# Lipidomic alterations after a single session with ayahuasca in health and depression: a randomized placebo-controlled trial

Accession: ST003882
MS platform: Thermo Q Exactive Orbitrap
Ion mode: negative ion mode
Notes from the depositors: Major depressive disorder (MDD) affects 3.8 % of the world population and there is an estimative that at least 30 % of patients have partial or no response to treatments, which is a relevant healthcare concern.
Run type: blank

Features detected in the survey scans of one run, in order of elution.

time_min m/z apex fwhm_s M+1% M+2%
10.37 144.1110 1.8e5 9 - -
10.37 227.1289 1.7e5 9 - -
10.38 151.0400 2.8e5 7 - -
10.38 547.2612 2.6e5 31 - -
10.38 376.8917 2.5e5 4 - -
10.38 209.9342 2.4e5 23 - -
10.38 604.2536 2.3e5 5 - -
10.38 229.1080 2.1e5 5 - -
10.38 375.2029 2.1e5 15 - -
10.38 368.9033 2.0e5 5 - -
10.38 331.1763 1.9e5 10 - -
10.39 973.7850 3.6e5 4 - -
10.39 183.0330 2.3e5 45 - -
10.39 157.0506 2.2e5 18 - -
10.40 396.8766 3.0e5 43 - -
10.40 316.9247 2.4e5 11 - -
10.40 172.1426 2.3e5 6 - -
10.40 468.8372 2.3e5 15 - -
10.42 598.3514 3.3e5 18 - -
10.42 202.0295 3.2e5 7 - -
10.42 313.9312 2.6e5 4 - -
10.42 297.2801 2.6e5 11 - -
10.42 397.9311 2.4e5 16 - -
10.42 562.2893 2.4e5 9 - -
10.42 287.0447 2.4e5 24 - -
10.42 253.2174 2.2e5 9 - -
10.42 418.9549 2.1e5 26 - -
10.43 304.9644 3.4e5 27 - -
10.43 300.9121 3.1e5 28 - -
10.43 387.2030 3.1e5 11 - -
10.43 661.5260 3.0e5 13 - -
10.43 538.3062 2.4e5 8 - -
10.44 209.0043 3.8e5 31 - -
10.44 621.2077 3.3e5 29 - -
10.44 695.6305 3.1e5 5 - -
10.44 338.9137 3.0e5 32 - -
10.44 268.9016 2.8e5 22 - -
10.44 597.2174 2.8e5 11 - -
10.44 828.2815 2.7e5 11 - -
10.44 661.6139 2.5e5 4 - -
10.44 369.3012 2.4e5 16 - -
10.44 465.5739 1.8e5 7 - -
10.44 327.2540 1.7e5 11 - -
10.45 314.9158 3.5e5 37 - -
10.45 469.3118 3.3e5 21 - -
10.45 733.5662 3.2e5 18 - -
10.45 713.3008 2.9e5 9 - -
10.45 357.1921 2.9e5 13 - -
10.45 216.9174 2.6e5 4 - -
10.45 522.2395 2.1e5 12 - -
10.46 291.0077 3.9e5 41 - -
10.46 819.3130 3.1e5 16 - -
10.46 595.2772 2.5e5 8 - -
10.46 350.9477 2.4e5 7 - -
10.47 766.2881 3.9e5 13 - -
10.47 765.3407 3.7e5 13 - -
10.47 314.9806 3.5e5 39 - -
10.47 353.9296 2.9e5 10 - -
10.47 464.0156 2.6e5 6 - -
10.47 438.9673 2.5e5 4 - -
10.47 689.3098 2.3e5 16 - -
10.47 431.2285 2.3e5 44 - -
10.47 497.3151 1.9e5 7 - -
10.49 769.3172 3.5e5 15 - -
10.49 767.2866 3.1e5 21 - -
10.49 544.2313 2.9e5 11 - -
10.49 300.0814 2.7e5 9 - -
10.49 254.9067 2.6e5 34 - -
10.49 228.2050 2.3e5 13 - -
10.49 300.2627 2.1e5 31 - -
10.49 549.5254 2.0e5 7 - -
10.49 599.3472 1.6e5 6 - -
10.50 312.8991 3.1e5 37 - -
10.50 242.1763 3.0e5 8 - -
10.50 332.8840 3.0e5 7 - -
10.50 328.8848 2.5e5 21 - -
10.50 287.9117 2.4e5 18 - -
10.50 201.0769 2.2e5 9 - -
10.50 621.0019 2.1e5 4 - -
10.50 604.2536 1.9e5 4 - -
10.51 663.6295 3.8e5 12 - -
10.51 355.0108 3.5e5 37 - -
10.51 442.9800 3.1e5 43 - -
10.51 492.9622 2.9e5 9 - -
10.51 500.9164 2.4e5 10 - -
10.51 124.8474 2.0e5 12 - -
10.52 686.5694 2.7e5 9 - -
10.52 255.9607 2.5e5 11 - -
10.52 537.6780 2.4e5 4 - -
10.52 301.0777 2.4e5 13 - -
10.52 124.8492 1.9e5 6 - -
10.53 294.8885 4.0e5 42 - -
10.53 396.9830 4.0e5 33 - -
10.53 350.8502 3.6e5 31 - -
10.53 465.3519 2.3e5 8 - -
10.54 750.3043 3.6e5 28 - -
10.54 585.3315 3.4e5 23 - -
10.54 689.5578 3.3e5 39 - -
10.54 327.2542 3.0e5 4 - -
10.54 314.8736 2.5e5 28 - -
10.56 472.9171 3.6e5 28 - -
10.56 572.8767 3.3e5 40 - -
10.56 438.9673 3.3e5 6 - -
10.56 334.9385 2.7e5 25 - -
10.56 407.2829 2.4e5 10 - -
10.57 550.8400 4.0e5 28 - -
10.57 483.0018 3.2e5 15 - -
10.57 572.8227 2.9e5 13 - -
10.57 657.3172 2.7e5 11 - -
10.57 690.5608 2.6e5 7 - -
10.57 490.8197 2.5e5 4 - -
10.57 875.3019 2.5e5 6 - -
10.57 447.3331 2.0e5 5 - -
10.57 216.9183 1.9e5 4 - -
10.58 724.2879 3.7e5 28 - -
10.58 547.2614 3.1e5 9 - -
10.58 151.0400 3.0e5 14 - -
10.59 563.2790 3.3e5 16 - -
10.59 459.3275 3.1e5 51 - -
10.59 156.9985 2.3e5 8 - -
10.59 405.2688 1.8e5 6 - -
10.60 707.6562 3.0e5 9 - -
10.60 217.0882 2.5e5 47 - -
10.62 711.3043 3.5e5 28 - -
10.62 301.1658 2.8e5 11 - -
10.63 511.3307 3.4e5 36 - -
10.63 203.0297 2.9e5 7 - -
10.63 316.9245 2.5e5 9 - -
10.63 275.9714 2.4e5 19 - -
10.63 397.9312 2.1e5 4 - -
10.63 172.1425 2.1e5 6 - -
10.64 255.9490 3.7e5 43 - -
10.64 592.9215 3.3e5 22 - -
10.64 693.3390 3.2e5 23 - -
10.64 743.3349 3.2e5 21 - -
10.64 290.8835 3.1e5 39 - -
10.64 372.8864 3.0e5 49 - -
10.64 844.5630 2.8e5 21 - -
10.64 369.3012 2.7e5 3 - -
10.64 726.2855 2.6e5 14 - -
10.64 203.9827 2.5e5 22 - -
10.64 264.1608 2.4e5 7 - -
10.64 521.2791 2.4e5 6 - -
10.64 552.3644 2.3e5 13 - -
10.65 492.9624 3.4e5 31 - -
10.65 464.0158 3.2e5 88 - -
10.65 252.9788 2.9e5 5 - -
10.65 375.2938 2.9e5 39 - -
10.65 713.3018 2.5e5 6 - -
10.65 259.1189 2.4e5 13 - -
10.65 557.2998 2.3e5 5 - -
10.66 334.9929 3.6e5 49 - -
10.66 549.5254 3.5e5 27 - -
10.66 820.5989 3.3e5 31 - -
10.66 484.3127 3.0e5 18 - -
10.66 216.0044 2.9e5 24 - -
10.66 487.2904 2.6e5 18 - -
10.66 697.3273 2.5e5 8 - -
10.66 354.9258 2.3e5 7 - -
10.66 323.2204 2.2e5 4 - -
10.67 725.2848 3.7e5 26 - -
10.67 709.3452 2.7e5 4 - -
10.67 761.7030 2.6e5 8 - -
10.67 195.9331 1.9e5 6 - -
10.67 225.1134 1.8e5 6 - -
10.69 608.4536 3.8e5 4 - -
10.69 302.9991 3.7e5 64 - -
10.69 769.3664 3.3e5 9 - -
10.69 703.6609 3.0e5 4 - -
10.69 440.9497 2.8e5 29 - -
10.69 417.3227 2.6e5 9 - -
10.69 183.0331 2.6e5 31 - -
10.69 689.3080 2.6e5 9 - -
10.69 415.1978 2.5e5 9 - -
10.69 125.0431 2.2e5 8 - -
10.69 209.9690 2.0e5 5 - -
10.70 616.2714 2.6e5 4 - -
10.70 135.0452 2.6e5 11 - -
10.70 876.3027 2.4e5 6 - -
10.70 378.9853 2.3e5 16 - -
10.71 301.0108 3.1e5 82 - -
10.71 500.9163 2.7e5 17 - -
10.71 204.0000 2.3e5 5 - -
10.71 235.9535 2.3e5 7 - -
10.72 418.9677 3.8e5 61 - -
10.72 869.6757 3.0e5 42 - -
10.72 478.9857 3.0e5 32 - -
10.72 429.2491 2.2e5 6 - -
10.74 297.0081 3.6e5 58 - -
10.74 621.0017 3.0e5 39 - -
10.74 178.1237 2.6e5 14 - -
10.74 661.5261 2.4e5 20 - -
10.74 141.0617 2.4e5 69 - -
10.74 227.0927 2.2e5 6 - -
10.75 612.3673 3.4e5 15 - -
10.75 300.0808 3.1e5 31 - -
10.75 347.1711 2.5e5 17 - -
10.75 257.0520 2.5e5 11 - -
10.75 213.0258 2.1e5 6 - -
10.75 345.1922 1.9e5 4 - -
